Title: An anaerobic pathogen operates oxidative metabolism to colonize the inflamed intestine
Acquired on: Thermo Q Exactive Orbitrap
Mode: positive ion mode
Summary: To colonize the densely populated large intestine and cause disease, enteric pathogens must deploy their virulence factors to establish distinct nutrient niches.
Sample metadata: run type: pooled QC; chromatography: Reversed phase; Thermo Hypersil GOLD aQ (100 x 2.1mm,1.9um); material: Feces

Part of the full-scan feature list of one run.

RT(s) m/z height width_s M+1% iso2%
686 441.202 2.8e7 6 26 4
686 463.184 3.2e6 6 27 -
690 285.076 3.6e7 6 17 2
695 84.081 1.1e7 20 - -
696 613.282 1.1e8 8 31 11
696 630.309 1.7e7 6 65 -
696 498.288 4.7e6 8 27 4
699 533.325 9.8e6 8 30 2
713 533.325 1.5e7 6 31 5
713 516.299 1.2e7 6 30 -
713 84.081 1.0e7 15 0 -
713 480.278 3.8e6 6 30 -
727 533.325 1.2e8 6 29 5
727 516.299 3.1e7 6 28 4
727 480.278 2.2e7 6 29 3
727 498.288 1.7e7 6 28 3
727 1031.590 1.7e7 6 59 25
727 84.081 1.2e7 10 7 -
727 538.281 2.9e6 7 27 4
729 593.333 2.4e7 7 37 8
734 591.318 5.7e6 5 38 -
735 84.081 9.9e6 31 - -
735 589.302 4.3e6 4 38 -
747 531.310 1.6e7 5 30 -
747 514.283 5.8e6 5 30 -
753 397.179 4.3e6 6 - -
758 531.310 3.5e6 5 29 -
763 84.081 9.0e6 7 - -
770 271.060 8.7e7 6 16 2
770 597.287 5.4e6 4 30 -
772 452.312 5.8e6 4 28 -
781 331.081 3.8e6 4 18 -
784 531.310 1.3e7 6 30 -
788 211.133 8.9e6 6 13 -
790 517.330 3.6e6 5 - -
794 533.325 1.3e8 4 29 5
794 516.299 2.5e7 4 29 4
794 498.288 1.4e7 4 30 -
794 1031.590 8.7e6 4 58 25
794 480.278 4.2e6 4 32 -
794 1048.617 2.9e6 4 63 -
794 538.281 2.8e6 8 26 -
796 84.081 1.1e7 33 6 -
802 504.262 3.7e6 5 28 -
805 347.243 9.8e6 6 - -
805 364.269 7.8e6 6 - -
805 369.225 7.0e6 6 - -
812 482.293 2.8e6 9 - -
815 333.263 3.5e7 6 20 -
815 506.278 1.7e7 6 27 -
815 408.311 1.1e7 6 28 -
815 373.274 7.2e6 6 24 -
815 355.245 6.3e6 6 - -
815 297.242 5.0e6 6 - -
815 350.290 3.1e6 7 - -
818 244.191 1.3e7 6 14 -
818 226.180 6.6e6 6 15 -
827 84.081 8.6e6 8 - -
830 348.274 4.7e6 11 20 3
836 373.274 2.3e7 5 25 4
836 84.081 9.2e6 8 - -
836 355.263 6.1e6 5 27 -
836 391.284 6.1e6 5 26 -
836 431.277 3.6e6 5 25 -
844 373.274 4.0e6 5 26 -
846 517.331 1.2e7 5 30 4
853 424.306 7.7e6 8 25 -
855 84.081 9.8e6 21 6 -
855 118.086 2.8e6 17 7 -
856 391.284 2.2e7 6 27 4
856 373.274 1.1e7 6 27 -
856 407.279 8.6e6 5 25 -
856 431.277 8.3e6 6 27 -
856 426.321 7.3e6 6 26 -
856 379.295 3.8e6 6 25 -
868 84.081 8.5e6 17 6 -
871 158.154 4.5e6 8 11 -
876 228.196 1.9e7 9 15 1
876 250.178 3.2e6 9 14 -
876 273.253 2.9e6 11 15 2
878 84.081 8.3e6 5 - -
878 279.093 6.1e6 6 - -
882 84.081 8.1e6 6 - -
890 943.525 1.6e7 6 54 17
890 118.086 2.9e6 36 - -
891 424.305 4.2e6 6 27 -
896 426.321 7.5e7 4 27 4
896 834.609 1.8e7 4 - -
896 373.274 1.4e7 4 27 3
896 817.582 9.6e6 4 - -
896 84.081 9.3e6 6 6 -
896 355.263 7.0e6 4 30 -
896 839.564 3.9e6 4 62 -
896 319.190 3.5e6 4 21 -
897 118.086 2.9e6 9 - -
899 84.081 7.9e6 12 7 -
902 913.515 4.8e6 6 - -
905 84.081 7.9e6 8 - -
906 274.274 1.2e7 5 17 1
909 343.295 3.0e6 6 - -
912 290.269 5.8e6 5 17 -
926 84.081 7.6e6 6 - -
943 230.248 6.9e6 4 15 -
949 391.284 1.9e7 5 26 4
949 408.311 6.2e6 5 26 -
953 84.081 6.6e6 5 - -
957 406.295 3.5e6 4 25 3
966 84.081 7.5e6 13 6 -
975 84.081 7.8e6 7 6 -
975 302.305 3.2e6 6 19 -
980 84.081 6.9e6 7 7 -
993 357.279 1.0e7 4 25 -
993 410.327 3.1e6 4 - -
995 408.311 7.2e6 6 - -
1020 84.081 7.1e6 13 - -
1065 84.081 6.6e6 9 6 -
1069 84.081 6.6e6 8 - -
1097 84.081 6.3e6 17 - -
1121 74.096 3.1e6 6 5 -
1127 74.096 3.2e6 8 - -
1134 74.096 3.3e6 45 - -
1135 84.081 5.4e6 5 7 -
1138 84.081 5.8e6 25 6 -
1163 84.081 5.5e6 8 - -
1189 84.081 5.9e6 8 - -
1194 84.081 5.5e6 12 - -
1206 84.081 5.1e6 8 - -
1223 84.081 4.5e6 6 7 -
1224 84.081 4.7e6 7 7 -
1227 84.081 5.1e6 6 6 -
1234 84.081 5.0e6 4 - -
1243 84.081 5.4e6 12 - -
1266 84.081 5.2e6 7 6 -
1270 84.081 5.5e6 15 - -
1286 84.081 5.0e6 5 6 -
1298 84.081 5.3e6 3 - -
1308 84.081 5.8e6 11 - -
1317 84.081 5.5e6 4 - -
1320 84.081 4.8e6 4 - -
1323 84.081 5.4e6 4 - -
1326 84.081 5.7e6 9 6 -
1338 84.081 5.5e6 6 7 -
1338 226.180 3.3e6 9 13 -
1343 84.081 5.9e6 24 6 -
1372 84.081 5.9e6 24 - -
1387 84.081 4.6e6 7 - -
1394 84.081 5.9e6 19 5 -
1413 84.081 5.5e6 8 - -
1419 338.342 5.5e6 19 24 3
1426 84.081 4.8e6 8 0 -
1428 84.081 6.0e6 5 0 -
1431 84.081 5.6e6 3 7 -
1448 84.081 5.9e6 1 - -
1449 84.081 6.2e6 3 6 -
1452 84.081 6.4e6 5 6 -
1461 84.081 6.1e6 3 6 -
1466 84.081 6.2e6 2 0 -
1470 84.081 6.9e6 7 6 -
1474 84.081 6.8e6 5 - -
1481 84.081 6.7e6 4 - -
1485 84.081 6.6e6 2 - -
1488 84.081 7.0e6 4 6 -
1492 84.081 6.8e6 5 - -
1497 84.081 7.3e6 4 - -
1501 84.081 7.1e6 3 - -
1504 84.081 6.9e6 4 - -
1506 84.081 7.0e6 2 - -
1508 84.081 7.5e6 3 6 -
1515 84.081 7.3e6 3 6 -
1517 84.081 7.5e6 3 - -
1520 84.081 8.0e6 2 6 -
1522 84.081 7.3e6 1 6 -
1527 84.081 7.8e6 7 6 -
1530 84.081 8.0e6 3 - -
1532 84.081 7.9e6 4 - -
1537 84.081 8.2e6 5 - -
1541 84.081 8.3e6 1 6 -
1547 84.081 8.6e6 6 6 -
1553 84.081 8.0e6 3 - -
1554 84.081 8.2e6 3 6 -
1558 84.081 7.9e6 2 7 -
1564 84.081 8.2e6 2 - -
1564 118.086 2.8e6 24 - -
1566 84.081 8.1e6 1 0 -
1570 84.081 8.7e6 2 - -
1573 84.081 8.5e6 3 0 -
1576 84.081 8.0e6 2 - -
1579 84.081 7.6e6 2 0 -
1583 84.081 8.2e6 3 6 -
1583 118.086 2.8e6 10 - -
1586 84.081 7.6e6 1 0 -
1588 84.081 7.6e6 1 0 -
1590 84.081 7.6e6 1 - -
1590 84.081 7.1e6 0 0 -
1592 84.081 7.4e6 2 6 -
1594 84.081 7.8e6 2 0 -
1595 84.081 7.2e6 3 6 -
1595 84.081 7.4e6 1 6 -
1597 118.086 2.8e6 9 - -
1597 84.081 6.8e6 1 - -
